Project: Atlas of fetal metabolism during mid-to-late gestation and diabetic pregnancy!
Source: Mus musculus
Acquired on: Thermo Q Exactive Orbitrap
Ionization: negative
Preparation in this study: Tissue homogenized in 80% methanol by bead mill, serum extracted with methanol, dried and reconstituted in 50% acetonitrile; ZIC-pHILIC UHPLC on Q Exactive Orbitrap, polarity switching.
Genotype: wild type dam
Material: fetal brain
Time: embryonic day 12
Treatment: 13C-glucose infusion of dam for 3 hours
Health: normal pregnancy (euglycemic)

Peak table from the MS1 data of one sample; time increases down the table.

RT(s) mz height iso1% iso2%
781 271.0805 7.1e4 - -
781 384.1910 7.0e4 15 -
781 257.0859 6.7e4 - -
781 178.0584 6.3e4 - -
781 174.1005 6.1e4 - -
781 229.0608 6.0e4 - -
781 213.0831 5.8e4 - -
781 391.1786 5.4e4 16 -
781 253.0757 4.6e4 - -
781 211.0590 4.4e4 - -
781 362.1466 3.6e4 - -
781 295.0325 3.5e4 - -
781 521.3259 3.3e4 - -
781 343.0621 3.2e4 - -
781 315.0439 3.2e4 - -
781 156.0764 2.9e4 - -
781 233.9232 2.1e4 - -
781 251.0933 2.1e4 - -
781 485.0242 2.1e4 - -
781 295.0415 2.0e4 - -
781 445.1914 1.9e4 - -
781 373.0646 1.7e4 - -
781 467.1738 1.6e4 - -
781 475.1611 1.6e4 - -
781 391.1659 1.5e4 - -
781 317.0232 1.5e4 - -
781 341.0420 1.4e4 - -
781 337.0261 1.4e4 - -
781 489.1562 1.3e4 - -
781 385.1609 1.2e4 - -
785 94.9915 1.8e5 - -
785 301.0497 7.5e4 - -
785 173.1272 4.0e4 - -
785 173.1628 3.2e4 - -
785 173.0951 3.0e4 - -
785 196.9747 2.9e4 - -
785 319.0477 2.2e4 - -
785 251.0519 1.9e4 - -
785 155.9455 1.4e4 - -
785 104.9986 1.3e4 - -
785 385.0316 1.2e4 - -
788 232.9237 1.3e5 - -
788 182.9904 9.0e4 - -
788 173.0800 2.6e4 - -
788 335.0251 1.7e4 - -
788 407.0474 1.4e4 - -
791 182.9868 6.6e4 - -
791 184.9883 3.0e4 - -
791 173.0441 2.7e4 - -
791 94.9692 2.1e4 - -
791 317.8728 2.0e4 - -
791 124.0058 1.9e4 - -
795 173.1646 2.6e4 - -
795 234.9203 1.3e4 - -
798 182.8986 7.5e4 - -
798 220.9351 4.0e4 - -
805 183.0296 9.0e4 - -
805 297.9163 1.6e4 - -
808 449.1034 1.0e5 20 -
808 224.0479 2.6e4 - -
808 471.0855 1.9e4 - -
812 94.9915 2.2e5 - -
812 209.1007 6.7e4 - -
812 298.9126 5.2e4 - -
812 320.8948 2.3e4 - -
812 197.9566 1.9e4 - -
812 286.0123 1.5e4 - -
812 275.9343 1.4e4 - -
812 315.0651 1.3e4 - -
812 292.8905 1.3e4 - -
815 182.9736 5.7e4 - -
815 310.9012 2.2e4 - -
815 136.9481 2.0e4 - -
815 225.0030 1.9e4 - -
815 249.0936 1.7e4 - -
815 174.9607 1.5e4 - -
815 358.8792 1.5e4 - -
819 158.9426 4.9e4 - -
819 196.9275 1.8e4 - -
819 152.9255 1.6e4 - -
819 293.0836 1.4e4 - -
819 180.9509 1.3e4 - -
819 180.9879 1.3e4 - -
822 183.0268 6.3e4 - -
825 182.9804 2.1e4 - -
825 192.9182 1.9e4 - -
829 358.8489 1.6e4 - -
833 260.8729 1.6e5 - -
833 118.9407 1.0e5 - -
833 282.8547 5.2e4 - -
833 378.8422 2.0e4 - -
833 300.8526 1.7e4 - -
833 322.8471 1.7e4 - -
833 182.9424 1.4e4 - -
833 280.8595 1.4e4 - -
833 380.8311 1.3e4 - -
836 311.1678 2.9e4 - -
836 471.9600 1.5e4 - -
836 276.8466 1.5e4 - -
836 240.8950 1.2e4 - -
839 182.9356 9.9e4 - -
839 94.9690 2.3e4 - -
839 280.9040 1.8e4 - -
843 184.9324 3.1e4 - -
850 95.0036 1.8e4 - -
850 297.1521 1.5e4 - -
854 158.9240 1.6e5 - -
854 411.0884 3.1e4 - -
854 358.8367 2.5e4 - -
854 139.0055 2.3e4 - -
854 484.8779 1.9e4 - -
854 380.8187 1.4e4 - -
854 290.0159 1.3e4 - -
854 320.8610 1.2e4 - -
857 340.8387 1.3e5 - -
857 362.8209 4.2e4 - -
857 178.9139 2.9e4 - -
857 208.9335 2.1e4 - -
857 384.8027 1.6e4 - -
861 94.9691 2.0e4 - -
861 416.8317 1.5e4 - -
878 258.8907 1.3e4 - -
882 235.9526 7.6e4 - -
882 142.9617 1.6e4 - -
886 182.8983 8.4e4 - -
886 209.8920 2.6e4 - -
886 420.8052 1.5e4 - -
889 398.8230 7.6e4 - -
889 182.9383 6.4e4 - -
889 184.9519 2.3e4 - -
889 198.9076 2.0e4 - -
889 184.9367 1.8e4 - -
889 420.7924 1.3e4 - -
893 313.9300 1.8e4 - -
896 184.9364 1.6e4 - -
896 215.0462 1.4e4 - -
896 76.9899 1.2e4 - -
899 182.9909 7.9e4 - -
903 184.9858 2.9e4 - -
903 94.9683 2.0e4 - -
903 182.9421 1.2e4 - -
907 182.9876 9.3e4 - -
907 206.0456 7.3e4 - -
907 325.1832 2.2e4 - -
907 156.9536 1.4e4 - -
907 152.9697 1.4e4 - -
910 194.9388 2.7e4 - -
910 388.8905 1.5e4 - -
917 182.9560 8.8e4 - -
917 182.8962 8.4e4 - -
917 183.0268 7.2e4 - -
917 372.9135 1.3e4 - -
921 408.8888 1.2e4 - -
924 156.9417 1.3e5 - -
924 250.0358 6.9e4 - -
924 182.9983 2.0e4 - -
927 95.0038 1.7e4 - -
931 74.9923 5.6e4 - -
931 182.9797 2.1e4 - -
931 350.8932 1.2e4 - -
931 172.9753 1.2e4 - -
935 188.9533 1.3e4 - -
938 182.9302 4.0e4 - -
938 407.9005 3.5e4 - -
938 103.0134 1.4e4 - -
949 182.9556 8.6e4 - -
949 176.9407 2.7e4 - -
949 268.0704 2.1e4 - -
949 372.8750 2.1e4 - -
949 148.9604 1.8e4 - -
949 388.8527 1.6e4 - -
952 140.9641 1.0e5 - -
952 182.9426 1.4e4 - -
963 94.9689 2.1e4 - -
970 330.9208 2.5e4 - -
970 436.8251 1.5e4 - -
970 172.9160 1.4e4 - -
973 214.9326 1.3e4 - -
976 182.8967 8.4e4 - -
976 329.9234 3.9e4 - -
976 152.9821 1.6e4 - -
976 132.9828 1.6e4 - -
980 392.8622 4.4e4 - -
980 430.8719 1.7e4 - -
980 276.9255 1.6e4 - -
983 406.9010 1.5e5 - -
983 354.9029 1.5e4 - -
983 312.9093 1.2e4 - -
986 254.9182 1.5e5 - -
986 314.8850 1.1e5 - -
986 414.8437 3.9e4 - -
986 251.9463 2.9e4 - -
986 315.8845 2.1e4 - -
986 408.8997 1.8e4 - -
986 292.9155 1.8e4 - -
986 394.8585 1.4e4 - -
990 158.9746 2.1e4 - -
990 270.8922 1.6e4 - -
990 330.9123 1.2e4 - -
993 184.9892 2.2e4 - -
993 252.9431 2.2e4 - -
993 232.9485 1.9e4 - -
993 182.9815 1.8e4 - -
993 238.8900 1.7e4 - -
993 272.9158 1.2e4 - -
1000 198.9483 1.6e4 - -
1000 212.9493 1.5e4 - -
1000 256.9151 1.3e4 - -
1004 185.0258 3.2e4 - -
1004 154.9708 2.7e4 - -
1004 95.0035 2.2e4 - -
1004 232.9359 1.4e4 - -
1004 498.8257 1.3e4 - -
1007 182.8993 4.8e4 - -
1007 123.9449 2.9e4 - -
1007 105.9344 2.2e4 - -
1007 141.9649 1.5e4 - -
1007 196.9022 1.3e4 - -
1007 370.8920 1.3e4 - -
1011 154.9583 5.2e4 - -
1011 234.9315 1.8e4 - -
1011 255.9177 1.7e4 - -
1011 316.8813 1.4e4 - -
1011 173.9687 1.3e4 - -
1018 238.8895 1.5e4 - -
1021 185.0286 2.0e4 - -
1025 156.9069 4.3e4 - -
1025 254.9302 1.5e4 - -
1025 158.9074 1.4e4 - -
1028 160.9085 1.7e4 - -
1028 370.8514 1.4e4 - -
1035 354.8774 7.2e4 - -
1035 336.8670 3.7e4 - -
1039 296.8815 1.3e4 - -
1042 182.9952 2.0e4 - -
1046 182.9876 5.9e4 - -
1049 316.0437 1.3e4 - -
1053 194.9511 1.1e5 - -
1053 294.9106 5.1e4 - -
1053 185.0288 1.9e4 - -
1056 222.9140 9.3e4 - -
1056 180.9568 8.7e4 14 -
1056 376.8593 5.0e4 - -
1056 306.8963 2.7e4 - -
1056 276.9005 2.4e4 - -
1056 520.8076 1.7e4 - -
1056 182.9433 1.6e4 - -
1060 312.0102 5.4e4 - -
1060 290.0284 3.6e4 - -
1060 260.9226 2.3e4 - -
1060 184.9356 1.9e4 - -
1060 206.9363 1.8e4 - -
1060 300.9032 1.7e4 - -
1060 320.8898 1.6e4 - -
1060 194.9633 1.3e4 - -
1063 182.9910 9.0e4 - -
1063 184.9862 3.2e4 - -
1063 342.8719 2.3e4 - -
1063 288.8860 2.2e4 - -
1063 189.9573 1.4e4 - -
1063 442.8301 1.4e4 - -
1063 171.0762 1.2e4 - -
1066 246.9289 8.8e4 14 17
1066 224.9146 4.0e4 - -
1066 377.9816 3.9e4 - -
1066 262.9071 3.6e4 - -
1066 264.9074 2.9e4 - -
1066 316.8921 2.3e4 - -
1066 272.0179 2.2e4 - -
1066 323.8731 2.1e4 - -
1066 288.8943 2.0e4 - -
1066 286.9215 1.5e4 - -
1066 343.8692 1.3e4 - -
1070 310.8767 8.4e4 - -
1070 328.8779 6.3e4 - -
1070 312.9008 4.8e4 - -
1070 234.9438 4.4e4 - -
1070 300.9156 3.4e4 - -
1070 426.8537 2.9e4 - -
1070 146.9645 2.7e4 - -
1070 182.9971 2.4e4 - -
1070 482.8237 2.3e4 - -
1070 355.8776 2.3e4 - -
1070 460.8415 2.2e4 - -
1073 182.9379 9.9e4 - -
1073 394.8488 5.0e4 - -
1073 448.8354 3.9e4 - -
1073 434.8411 3.7e4 - -
1073 335.8813 3.6e4 - -
1073 352.8930 3.3e4 - -
1073 421.8490 3.1e4 - -
1073 388.8634 2.8e4 - -
1073 368.8671 2.6e4 - -
1073 318.8870 2.5e4 - -
1073 441.8449 2.4e4 - -
1073 378.8721 2.2e4 - -
1073 258.9084 2.0e4 - -
1073 239.9285 2.0e4 - -
1073 417.9743 1.9e4 - -
1073 436.8430 1.8e4 - -
1073 330.8794 1.8e4 - -
1073 118.0075 1.6e4 - -
1073 483.9452 1.4e4 - -
1073 532.8180 1.4e4 - -
1077 182.9351 1.2e5 - -
1077 372.8919 7.9e4 - -
1077 291.8943 6.7e4 - -
1077 332.8999 6.5e4 - -
1077 303.9014 5.8e4 - -
1077 250.9196 5.6e4 - -
1077 344.8755 5.0e4 - -
1077 311.8903 4.8e4 - -
1077 306.9206 3.9e4 - -
1077 101.9793 3.8e4 - -
1077 424.8516 3.3e4 - -
1077 418.8651 3.2e4 - -
1077 320.9020 2.9e4 - -
1077 370.8714 2.8e4 - -
1077 391.8660 2.6e4 - -
1077 474.8300 2.5e4 - -
1077 283.9056 2.4e4 - -
1077 500.8121 2.3e4 - -
1077 94.9687 2.2e4 - -
1077 406.8689 1.6e4 - -
1077 210.0793 1.3e4 - -
1080 120.9708 1.9e5 - -
1080 182.9544 9.1e4 - -
1080 438.8637 6.4e4 - -
1080 336.8876 6.4e4 - -
1080 364.8714 6.2e4 - -
1080 462.8476 6.1e4 - -
1080 356.8838 6.0e4 - -
1080 397.8578 5.9e4 - -
1080 409.8656 5.8e4 - -
1080 515.8292 5.2e4 - -
1080 452.8508 4.9e4 - -
1080 366.8840 4.9e4 - -
1080 495.8338 4.9e4 - -
1080 450.8401 4.8e4 - -
1080 548.8149 4.7e4 - -
1080 373.8839 4.7e4 - -
1080 419.8651 4.6e4 - -
1080 386.8794 4.6e4 - -
1080 417.8551 4.3e4 - -
1080 503.8220 4.3e4 - -
1080 478.8559 4.0e4 - -
1080 442.8508 4.0e4 - -
1080 384.8745 3.7e4 - -
1080 576.7998 3.2e4 - -
1080 556.8030 3.1e4 - -
1080 470.8359 2.9e4 - -
1080 522.8042 2.9e4 - -
1080 346.8868 2.6e4 - -
1080 432.8564 2.4e4 - -
1080 313.9014 2.2e4 - -
1080 472.8481 1.5e4 - -
1083 505.8323 5.7e4 - -
1083 538.8186 4.8e4 - -
1083 333.8973 4.2e4 - -
1083 523.8172 4.0e4 - -
1083 485.8364 4.0e4 - -
1083 558.8147 3.6e4 - -
1083 568.8111 3.4e4 - -
1083 611.7964 3.2e4 - -
1083 609.7869 3.1e4 - -
1083 664.7776 2.8e4 - -
1083 439.8613 2.4e4 - -
1083 566.8023 2.2e4 - -
1083 82.9727 2.0e4 - -
1083 694.7598 1.8e4 - -
1087 100.9946 1.2e5 - -
1087 295.4042 3.5e4 - -
1087 644.7825 3.1e4 - -
1087 94.9814 2.4e4 - -
1087 449.8589 2.3e4 - -
1087 754.4138 2.1e4 - -
1087 588.7908 1.8e4 - -
1087 200.0020 1.6e4 - -
1090 738.7532 1.8e5 15 -
1090 101.0106 1.8e5 - -
1090 123.0016 1.2e5 - -
1090 401.3681 9.2e4 - -
1090 453.8483 9.1e4 - -
1090 601.8020 8.3e4 - -
1090 983.6676 5.8e4 - -
1090 643.7941 5.5e4 - -
1090 189.0055 5.5e4 - -
1090 399.8689 4.5e4 - -
1090 633.2922 3.8e4 81 -
1090 739.2561 3.5e4 78 -
1090 724.7674 3.2e4 - -
1090 537.8301 3.2e4 - -
1090 683.7696 2.6e4 - -
1090 873.7059 2.3e4 - -
1090 704.7626 2.3e4 - -
1090 663.8027 2.2e4 - -
1094 100.9569 2.1e5 - -
1094 685.7710 2.0e5 17 -
1094 122.9803 2.0e5 - -
1094 632.7889 1.8e5 17 -
